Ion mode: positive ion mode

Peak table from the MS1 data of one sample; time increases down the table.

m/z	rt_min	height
169.049	3.34	1.9e1
209.152	3.36	2.0e1
265.154	3.37	5.3e1
559.297	3.37	1.7e1
731.174	3.37	4.7e1
190.052	3.40	2.3e1
599.161	3.42	5.1e1
323.166	3.42	1.7e1
568.115	3.43	4.3e1
295.165	3.44	2.1e1
130.968	3.48	5.5e1
694.088	3.48	3.5e1
197.082	3.48	2.6e1
377.176	3.49	2.2e1
583.165	3.51	5.2e1
279.141	3.51	3.5e1
374.228	3.52	3.2e1
111.020	3.52	2.9e1
113.965	3.53	5.8e1
612.164	3.53	5.2e1
339.113	3.53	1.7e1
233.986	3.56	2.9e1
342.176	3.56	2.8e1
530.258	3.56	1.8e1
378.065	3.56	1.8e1
117.092	3.57	7.2e1
163.098	3.57	6.2e1
379.071	3.57	3.1e1
370.205	3.57	2.7e1
559.127	3.57	2.2e1
376.157	3.57	1.8e1
743.207	3.58	6.3e1
457.111	3.58	5.6e1
111.018	3.58	2.5e1
327.205	3.60	2.1e1
681.077	3.61	3.9e1
634.062	3.62	6.4e1
1217.195	3.62	3.1e1
610.103	3.62	1.9e1
1193.277	3.62	1.6e1
1183.278	3.63	7.3e1
604.129	3.63	4.7e1
680.068	3.63	4.7e1
338.542	3.63	2.6e1
675.089	3.63	2.4e1
629.129	3.63	2.1e1
1273.217	3.64	1.9e1
682.084	3.64	1.8e1
130.159	3.64	2.2e1
436.174	3.65	5.5e1
391.112	3.67	3.0e1
457.106	3.67	2.5e1
295.166	3.68	4.7e1
565.161	3.68	2.2e1
368.108	3.69	2.4e1
293.118	3.70	4.8e1
263.143	3.70	3.3e1
621.208	3.71	5.2e1
317.222	3.71	2.5e1
402.166	3.71	2.0e1
773.213	3.72	7.2e1
147.046	3.72	5.5e1
655.177	3.72	4.4e1
616.269	3.72	2.1e1
383.149	3.72	1.8e1
186.959	3.74	2.7e1
743.193	3.75	6.1e1
420.254	3.75	4.5e1
668.333	3.75	2.2e1
727.203	3.76	5.9e1
667.848	3.76	3.8e1
128.953	3.77	4.4e1
406.161	3.77	4.3e1
111.986	3.78	1.7e1
245.185	3.79	5.1e1
743.208	3.80	7.1e1
332.224	3.81	2.4e1
407.164	3.81	2.0e1
1216.208	3.82	4.9e1
680.060	3.83	7.3e1
607.601	3.83	5.9e1
582.369	3.83	5.0e1
318.206	3.83	3.8e1
1795.382	3.83	2.9e1
675.088	3.83	2.6e1
609.613	3.83	2.3e1
600.117	3.83	2.1e1
629.146	3.84	1.9e1
207.071	3.84	1.8e1
680.071	3.85	5.6e1
409.177	3.86	6.2e1
406.163	3.86	5.0e1
604.136	3.87	6.5e1
608.602	3.87	5.3e1
629.134	3.88	2.0e1
422.160	3.89	7.2e1
584.318	3.89	4.3e1
1199.230	3.90	5.6e1
377.148	3.90	1.9e1
1183.238	3.91	7.0e1
